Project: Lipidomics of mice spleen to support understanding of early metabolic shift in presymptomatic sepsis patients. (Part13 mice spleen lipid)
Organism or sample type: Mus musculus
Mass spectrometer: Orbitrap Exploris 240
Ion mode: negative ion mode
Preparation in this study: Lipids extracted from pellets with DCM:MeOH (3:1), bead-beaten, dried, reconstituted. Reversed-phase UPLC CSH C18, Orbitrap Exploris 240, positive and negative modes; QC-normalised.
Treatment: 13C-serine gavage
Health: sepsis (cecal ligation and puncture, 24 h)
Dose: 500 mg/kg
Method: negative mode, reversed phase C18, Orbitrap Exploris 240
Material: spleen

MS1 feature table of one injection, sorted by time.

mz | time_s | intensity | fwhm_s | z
373.045 | 192 | 6.1e5 | 9 | 1
486.159 | 192 | 4.1e5 | 3 | 1
494.191 | 192 | 2.6e5 | 7 | 1
505.172 | 192 | 2.5e5 | 3 | -
410.176 | 192 | 1.3e5 | 3 | -
207.976 | 192 | 1.2e5 | 33 | -
522.136 | 192 | 6.9e5 | 3 | 1
480.170 | 192 | 2.0e5 | 3 | 1
442.090 | 192 | 1.4e5 | 3 | -
516.147 | 192 | 1.3e5 | 3 | -
444.087 | 192 | 1.2e5 | 3 | -
545.272 | 192 | 1.1e5 | 3 | -
493.242 | 193 | 3.7e5 | 5 | 1
541.148 | 193 | 2.9e5 | 3 | -
543.146 | 193 | 2.2e5 | 3 | 1
504.135 | 193 | 1.2e5 | 15 | -
512.166 | 193 | 1.0e5 | 31 | -
754.076 | 193 | 9.8e4 | 11 | -
684.060 | 194 | 4.8e5 | 4 | 1
593.123 | 194 | 1.5e5 | 5 | -
346.018 | 194 | 1.1e5 | 31 | -
583.138 | 194 | 7.4e5 | 8 | 1
674.128 | 194 | 7.1e5 | 3 | 1
657.137 | 194 | 6.9e5 | 3 | 1
567.088 | 194 | 2.8e5 | 4 | 1
463.095 | 194 | 2.0e5 | 4 | -
699.108 | 194 | 1.6e5 | 4 | 1
735.997 | 195 | 4.4e5 | 3 | 1
491.090 | 195 | 1.7e5 | 4 | -
201.071 | 195 | 1.2e5 | 5 | -
687.017 | 195 | 1.1e5 | 4 | -
594.122 | 195 | 1.0e5 | 5 | -
449.079 | 196 | 6.0e5 | 4 | 1
598.130 | 196 | 5.7e5 | 4 | 1
203.087 | 196 | 5.6e5 | 4 | -
607.137 | 196 | 5.0e5 | 4 | -
1125.188 | 196 | 4.2e5 | 3 | -
1124.186 | 196 | 3.6e5 | 3 | -
608.138 | 196 | 3.4e5 | 3 | 1
720.010 | 196 | 3.3e5 | 5 | -
623.109 | 196 | 3.3e5 | 3 | 1
721.010 | 196 | 3.2e5 | 4 | -
625.030 | 196 | 3.0e5 | 3 | 1
730.040 | 196 | 2.9e5 | 4 | 1
678.061 | 196 | 2.5e5 | 3 | 1
203.074 | 196 | 2.2e5 | 4 | -
618.057 | 196 | 2.1e5 | 3 | -
694.110 | 196 | 1.8e5 | 3 | -
701.085 | 196 | 1.7e5 | 4 | 1
861.338 | 196 | 1.6e5 | 3 | -
1127.188 | 196 | 1.5e5 | 3 | -
606.140 | 196 | 1.1e5 | 4 | -
649.131 | 196 | 7.0e5 | 4 | 1
668.032 | 196 | 5.5e5 | 5 | 1
693.034 | 196 | 5.0e5 | 4 | 1
683.006 | 196 | 4.2e5 | 3 | 1
722.007 | 196 | 3.3e5 | 4 | 1
658.004 | 196 | 2.3e5 | 4 | -
659.005 | 196 | 1.8e5 | 3 | -
695.110 | 196 | 1.5e5 | 3 | -
880.263 | 196 | 1.3e5 | 4 | -
762.057 | 196 | 1.2e5 | 3 | -
707.016 | 196 | 1.2e5 | 4 | -
697.974 | 196 | 1.1e5 | 3 | -
719.092 | 196 | 1.0e5 | 3 | -
748.046 | 197 | 2.0e5 | 5 | -
225.897 | 197 | 1.2e5 | 33 | -
736.018 | 198 | 2.4e5 | 5 | 1
299.002 | 198 | 2.2e5 | 31 | -
746.046 | 198 | 1.7e5 | 5 | 1
263.889 | 198 | 1.1e5 | 30 | -
219.845 | 199 | 6.5e5 | 27 | -
210.950 | 199 | 5.4e5 | 32 | -
221.842 | 199 | 4.4e5 | 30 | -
217.866 | 199 | 1.6e5 | 31 | -
418.071 | 199 | 1.1e5 | 9 | -
231.918 | 199 | 1.0e5 | 31 | -
256.955 | 200 | 4.6e5 | 32 | -
731.066 | 200 | 2.2e5 | 3 | 1
229.921 | 200 | 1.7e5 | 25 | -
492.109 | 200 | 1.4e5 | 15 | -
239.949 | 200 | 1.1e5 | 31 | -
468.106 | 200 | 1.0e5 | 3 | -
215.868 | 200 | 2.5e5 | 31 | -
717.105 | 200 | 2.3e5 | 3 | 1
671.099 | 200 | 1.8e5 | 3 | 1
255.822 | 200 | 1.7e5 | 30 | -
641.107 | 200 | 1.1e5 | 4 | 1
204.974 | 200 | 1.0e5 | 30 | -
935.108 | 200 | 9.7e4 | 4 | 1
785.092 | 201 | 2.0e5 | 4 | 1
502.138 | 201 | 1.8e5 | 31 | -
787.063 | 201 | 1.8e5 | 3 | 1
795.963 | 201 | 1.6e5 | 3 | 1
261.892 | 201 | 1.6e5 | 33 | -
805.992 | 201 | 1.4e5 | 3 | 1
797.961 | 202 | 1.8e5 | 3 | 1
219.892 | 202 | 1.2e5 | 25 | -
494.106 | 203 | 1.3e5 | 16 | -
621.111 | 205 | 5.1e5 | 5 | 1
640.036 | 205 | 2.3e5 | 4 | 1
630.007 | 206 | 2.8e5 | 3 | 1
734.017 | 206 | 3.3e5 | 5 | -
754.075 | 206 | 1.5e5 | 3 | 1
297.047 | 206 | 1.3e5 | 3 | -
581.140 | 206 | 1.3e5 | 5 | -
769.032 | 207 | 3.2e5 | 4 | 1
699.106 | 207 | 1.9e5 | 4 | 1
589.070 | 207 | 1.7e5 | 3 | -
670.116 | 207 | 1.6e5 | 4 | -
937.333 | 207 | 1.0e5 | 3 | 1
567.088 | 208 | 6.8e5 | 4 | 1
657.137 | 208 | 5.8e5 | 4 | 1
759.003 | 208 | 5.3e5 | 4 | 1
203.087 | 208 | 4.0e5 | 4 | -
593.122 | 208 | 3.6e5 | 3 | 1
1276.184 | 208 | 3.1e5 | 3 | 1
795.088 | 208 | 2.1e5 | 4 | 1
203.074 | 208 | 2.0e5 | 3 | -
796.009 | 208 | 1.8e5 | 4 | -
814.012 | 208 | 1.4e5 | 3 | 1
773.971 | 208 | 1.4e5 | 4 | 1
701.025 | 208 | 1.3e5 | 3 | -
771.110 | 208 | 1.3e5 | 4 | 1
683.134 | 208 | 1.2e5 | 5 | 1
762.075 | 208 | 1.1e5 | 4 | -
703.025 | 208 | 1.1e5 | 3 | -
201.071 | 208 | 1.1e5 | 4 | -
590.070 | 208 | 1.1e5 | 3 | -
711.069 | 208 | 1.0e5 | 6 | -
639.127 | 208 | 1.0e5 | 4 | -
640.127 | 208 | 9.8e4 | 3 | -
341.049 | 209 | 2.4e5 | 30 | -
721.963 | 209 | 9.9e4 | 4 | -
785.092 | 211 | 2.5e5 | 4 | 1
741.062 | 212 | 3.7e5 | 4 | 1
671.099 | 212 | 2.8e5 | 4 | 1
759.987 | 212 | 2.5e5 | 3 | 1
707.076 | 212 | 2.4e5 | 4 | 1
797.962 | 212 | 1.7e5 | 4 | 1
795.964 | 212 | 1.4e5 | 4 | 1
681.078 | 214 | 4.1e5 | 3 | 1
205.840 | 214 | 3.9e5 | 31 | -
689.974 | 214 | 2.2e5 | 4 | 1
700.002 | 214 | 2.0e5 | 3 | 1
621.111 | 217 | 2.5e5 | 4 | 1
630.007 | 217 | 1.4e5 | 4 | 1
640.036 | 217 | 1.0e5 | 4 | 1
207.837 | 219 | 3.8e5 | 27 | -
303.939 | 219 | 1.1e5 | 25 | -
257.819 | 220 | 1.7e5 | 31 | -
416.074 | 220 | 1.1e5 | 14 | -
221.889 | 220 | 1.1e5 | 15 | -
229.874 | 221 | 1.2e5 | 31 | -
791.487 | 222 | 1.4e5 | 3 | -
746.048 | 222 | 1.2e5 | 2 | -
844.014 | 223 | 6.8e5 | 8 | -
831.044 | 223 | 5.5e5 | 8 | 1
850.006 | 223 | 2.2e5 | 8 | -
841.071 | 223 | 2.1e5 | 7 | -
868.129 | 223 | 2.0e5 | 8 | -
825.060 | 223 | 1.9e5 | 6 | -
815.154 | 224 | 3.6e5 | 5 | -
773.142 | 224 | 3.5e5 | 6 | 1
816.070 | 224 | 3.2e5 | 7 | 1
784.097 | 224 | 2.7e5 | 4 | -
843.147 | 224 | 2.6e5 | 8 | -
771.147 | 224 | 2.4e5 | 7 | -
832.093 | 224 | 2.1e5 | 6 | -
817.152 | 224 | 1.8e5 | 6 | -
933.490 | 224 | 1.6e5 | 4 | -
848.009 | 224 | 6.4e5 | 8 | -
754.178 | 224 | 5.6e5 | 4 | -
225.025 | 224 | 5.5e5 | 4 | -
849.122 | 224 | 4.9e5 | 5 | 1
203.074 | 224 | 4.3e5 | 4 | -
709.169 | 224 | 3.1e5 | 5 | 1
507.121 | 224 | 3.1e5 | 4 | -
834.041 | 224 | 3.0e5 | 8 | -
201.071 | 224 | 2.7e5 | 4 | -
773.068 | 224 | 2.7e5 | 5 | -
800.092 | 224 | 2.6e5 | 4 | -
886.054 | 224 | 1.8e5 | 6 | -
910.095 | 224 | 1.8e5 | 6 | -
843.065 | 224 | 1.5e5 | 6 | -
855.050 | 224 | 1.4e5 | 7 | -
852.046 | 224 | 1.3e5 | 6 | -
224.027 | 225 | 7.7e5 | 4 | -
841.172 | 225 | 4.9e5 | 4 | 1
812.102 | 225 | 4.0e5 | 4 | 1
763.157 | 225 | 3.0e5 | 5 | -
783.097 | 225 | 3.0e5 | 3 | -
764.157 | 225 | 2.8e5 | 5 | -
797.164 | 225 | 2.8e5 | 5 | 1
765.154 | 225 | 2.6e5 | 5 | 1
790.176 | 225 | 2.1e5 | 3 | 1
845.060 | 225 | 2.0e5 | 5 | -
227.493 | 225 | 1.9e5 | 5 | -
1481.245 | 225 | 1.9e5 | 3 | -
521.081 | 225 | 1.8e5 | 3 | -
896.082 | 225 | 1.8e5 | 6 | 1
775.066 | 225 | 1.8e5 | 5 | -
869.128 | 225 | 1.8e5 | 8 | -
823.063 | 226 | 6.1e5 | 7 | 1
831.093 | 226 | 5.0e5 | 6 | -
878.078 | 226 | 2.6e5 | 6 | 1
844.149 | 226 | 1.9e5 | 8 | -
857.055 | 226 | 1.6e5 | 6 | -
772.148 | 226 | 1.5e5 | 6 | -
638.832 | 226 | 1.4e5 | 7 | -
847.010 | 226 | 6.5e5 | 8 | -
868.051 | 226 | 6.1e5 | 6 | 1
833.041 | 226 | 5.9e5 | 8 | -
357.014 | 226 | 4.4e5 | 5 | -
806.042 | 226 | 4.0e5 | 7 | 1
445.085 | 226 | 3.2e5 | 4 | -
867.128 | 226 | 2.4e5 | 8 | -
835.040 | 226 | 2.3e5 | 8 | -
842.070 | 226 | 1.7e5 | 7 | -
645.129 | 227 | 4.9e5 | 4 | -
443.247 | 227 | 3.7e5 | 5 | -
669.120 | 227 | 3.6e5 | 3 | 1
646.131 | 227 | 3.3e5 | 3 | -
647.128 | 227 | 2.7e5 | 6 | -
1347.243 | 227 | 2.1e5 | 3 | 1
321.904 | 227 | 1.3e5 | 57 | -
754.076 | 228 | 5.5e5 | 4 | 1
845.014 | 228 | 4.5e5 | 8 | -
849.010 | 228 | 3.0e5 | 8 | -
734.018 | 228 | 6.0e5 | 4 | 1
559.216 | 228 | 3.3e5 | 5 | 1
738.014 | 228 | 2.5e5 | 4 | 1
578.141 | 230 | 2.4e5 | 5 | 1
568.112 | 230 | 2.4e5 | 6 | 1
341.049 | 232 | 2.2e5 | 13 | 1
303.939 | 232 | 9.8e4 | 11 | -
755.115 | 233 | 7.1e5 | 3 | 1
774.039 | 233 | 6.5e5 | 3 | 1
784.068 | 233 | 4.9e5 | 4 | 1
723.124 | 233 | 2.0e5 | 5 | 1
748.146 | 233 | 1.9e5 | 4 | 1
722.126 | 233 | 1.6e5 | 3 | -
204.974 | 233 | 1.1e5 | 13 | -
721.126 | 234 | 2.2e5 | 3 | -
229.920 | 234 | 1.8e5 | 54 | -
256.955 | 235 | 4.7e5 | 55 | -
493.242 | 235 | 3.4e5 | 13 | 1
263.889 | 235 | 1.2e5 | 11 | -
219.845 | 236 | 6.4e5 | 13 | -
210.950 | 236 | 5.5e5 | 15 | -
221.025 | 236 | 2.9e5 | 56 | 1
215.868 | 236 | 2.6e5 | 36 | -
299.002 | 236 | 2.4e5 | 13 | 1
346.018 | 236 | 1.1e5 | 38 | -
239.949 | 236 | 1.0e5 | 38 | -
218.817 | 236 | 1.0e5 | 8 | -
715.126 | 236 | 5.7e5 | 4 | 1
217.866 | 236 | 1.8e5 | 38 | -
261.892 | 236 | 1.8e5 | 12 | -
220.814 | 236 | 1.2e5 | 8 | -
783.113 | 237 | 1.8e5 | 5 | 1
502.138 | 237 | 1.8e5 | 12 | 1
492.109 | 237 | 1.6e5 | 11 | 1
832.095 | 237 | 1.0e5 | 4 | 1
221.842 | 238 | 4.3e5 | 13 | -
867.517 | 240 | 3.7e5 | 5 | 1
671.098 | 241 | 3.4e5 | 3 | -
673.098 | 241 | 1.8e5 | 3 | 1
448.099 | 242 | 3.6e5 | 5 | 1
454.134 | 242 | 3.1e5 | 5 | 1
219.892 | 242 | 2.6e5 | 7 | -
672.099 | 242 | 2.4e5 | 3 | -
519.103 | 242 | 2.2e5 | 4 | 1
849.110 | 242 | 1.6e5 | 4 | 1
421.226 | 242 | 1.6e5 | 6 | 1
743.139 | 242 | 1.4e5 | 4 | -
387.097 | 242 | 1.3e5 | 4 | -
821.115 | 242 | 1.2e5 | 4 | 1
745.137 | 242 | 1.2e5 | 4 | 1
744.137 | 242 | 1.2e5 | 6 | -
283.264 | 242 | 1.2e5 | 4 | -
445.239 | 242 | 1.2e5 | 5 | -
491.359 | 242 | 1.1e5 | 5 | 1
507.119 | 242 | 9.7e4 | 5 | -
803.104 | 242 | 5.7e5 | 4 | 1
731.066 | 242 | 5.4e5 | 4 | 1
383.189 | 242 | 5.2e5 | 3 | -
641.107 | 242 | 4.7e5 | 4 | 1
505.051 | 242 | 4.4e5 | 4 | 1
412.192 | 242 | 3.9e5 | 5 | 1
402.163 | 242 | 3.3e5 | 5 | 1
667.141 | 242 | 3.3e5 | 4 | 1
685.151 | 242 | 3.0e5 | 5 | 1
384.196 | 242 | 2.7e5 | 3 | 1
221.889 | 242 | 2.2e5 | 7 | -
203.087 | 242 | 2.0e5 | 9 | -
504.116 | 242 | 1.9e5 | 5 | 1
495.221 | 242 | 1.9e5 | 5 | 1
428.187 | 242 | 1.4e5 | 3 | -
650.458 | 242 | 1.2e5 | 3 | -
468.186 | 242 | 1.2e5 | 4 | -
721.127 | 243 | 7.5e5 | 5 | 1
748.147 | 243 | 4.0e5 | 5 | 1
784.068 | 243 | 3.8e5 | 5 | 1
885.489 | 243 | 1.4e5 | 4 | 1
947.460 | 243 | 1.1e5 | 3 | 1
231.918 | 243 | 1.1e5 | 37 | 1
725.121 | 244 | 3.2e5 | 13 | -
774.039 | 244 | 2.8e5 | 5 | -
755.114 | 244 | 2.8e5 | 5 | 1
776.037 | 244 | 2.2e5 | 5 | 1
775.040 | 244 | 2.2e5 | 5 | -
731.154 | 244 | 1.6e5 | 4 | -
732.155 | 244 | 1.4e5 | 3 | 1
655.159 | 245 | 6.4e5 | 6 | 1
229.874 | 245 | 1.3e5 | 54 | -
645.131 | 245 | 9.8e4 | 8 | 1
510.197 | 246 | 6.4e5 | 4 | 1
604.461 | 246 | 1.9e5 | 5 | 1
470.122 | 246 | 1.3e5 | 3 | 1
818.065 | 247 | 8.0e5 | 5 | 1
546.174 | 247 | 5.9e5 | 5 | 1
431.032 | 247 | 4.3e5 | 4 | 1
808.035 | 247 | 4.2e5 | 6 | 1
828.094 | 247 | 4.0e5 | 4 | 1
297.047 | 247 | 3.2e5 | 5 | 1
521.082 | 247 | 2.9e5 | 3 | 1
593.122 | 247 | 2.3e5 | 4 | 1
550.168 | 247 | 1.8e5 | 5 | 1
461.116 | 247 | 1.7e5 | 9 | 1
719.149 | 247 | 1.7e5 | 4 | -
445.085 | 247 | 1.3e5 | 9 | -
803.143 | 247 | 1.3e5 | 7 | -
810.033 | 247 | 4.8e5 | 6 | 1
225.897 | 247 | 1.2e5 | 55 | -
745.117 | 248 | 2.6e5 | 4 | 1
762.073 | 249 | 1.8e5 | 4 | 1
798.034 | 249 | 1.1e5 | 5 | 1
844.034 | 249 | 1.0e5 | 4 | 1
859.111 | 249 | 9.7e4 | 5 | 1
752.047 | 249 | 5.6e5 | 4 | 1
768.109 | 249 | 2.1e5 | 4 | 1
711.161 | 249 | 1.7e5 | 4 | 1
726.122 | 249 | 1.7e5 | 14 | -
771.059 | 249 | 1.1e5 | 5 | 1
740.021 | 250 | 3.5e5 | 5 | 1
738.023 | 250 | 3.0e5 | 5 | 1
744.048 | 251 | 2.2e5 | 10 | 1
803.103 | 251 | 1.6e5 | 5 | -
804.105 | 251 | 1.3e5 | 4 | -
734.018 | 251 | 1.2e5 | 8 | 1
843.518 | 253 | 1.7e5 | 5 | 1
861.489 | 257 | 1.1e5 | 5 | 1
416.074 | 257 | 1.1e5 | 22 | -
255.822 | 258 | 1.9e5 | 54 | -
834.005 | 258 | 1.7e5 | 4 | 1
815.082 | 259 | 1.2e5 | 5 | 1
867.518 | 259 | 3.1e5 | 5 | 1
854.497 | 260 | 2.4e5 | 5 | 1
843.517 | 260 | 1.7e5 | 5 | 1
798.128 | 260 | 1.6e5 | 8 | -
878.141 | 260 | 1.0e5 | 3 | -
934.066 | 261 | 1.2e5 | 7 | 1
819.517 | 261 | 2.6e5 | 5 | 1
938.090 | 261 | 1.4e5 | 7 | 1
849.112 | 261 | 9.9e4 | 5 | 1
731.065 | 261 | 9.7e4 | 5 | 1
341.049 | 262 | 2.4e5 | 41 | -
939.014 | 262 | 9.9e4 | 5 | 1
924.037 | 263 | 5.4e5 | 7 | 1
905.978 | 263 | 4.7e5 | 7 | 1
903.980 | 263 | 3.3e5 | 7 | 1
930.060 | 263 | 1.6e5 | 7 | 1
869.010 | 263 | 1.0e5 | 7 | 1
803.105 | 264 | 4.4e5 | 7 | 1
789.144 | 264 | 2.1e5 | 8 | 1
879.118 | 264 | 1.0e5 | 5 | -
850.037 | 265 | 6.9e5 | 9 | 1
861.066 | 265 | 3.4e5 | 5 | 1
797.126 | 265 | 2.3e5 | 9 | -
888.011 | 265 | 1.6e5 | 10 | 1
831.113 | 265 | 7.8e5 | 8 | 1
875.142 | 265 | 4.4e5 | 10 | 1
860.066 | 265 | 3.8e5 | 9 | -
799.138 | 265 | 2.6e5 | 11 | -
203.087 | 265 | 2.6e5 | 6 | -
824.145 | 265 | 1.5e5 | 9 | -
825.145 | 265 | 1.4e5 | 6 | 1
886.013 | 265 | 1.2e5 | 10 | -
887.015 | 265 | 1.2e5 | 7 | -
837.490 | 265 | 1.1e5 | 5 | 1
203.074 | 265 | 1.1e5 | 6 | -
769.148 | 266 | 2.9e5 | 4 | 1
772.026 | 266 | 1.8e5 | 5 | 1
771.108 | 266 | 1.4e5 | 5 | -
736.011 | 266 | 1.3e5 | 5 | -
784.050 | 267 | 7.4e5 | 5 | 1
788.074 | 267 | 5.9e5 | 5 | 1
815.972 | 267 | 5.2e5 | 5 | 1
813.975 | 267 | 4.5e5 | 5 | 1
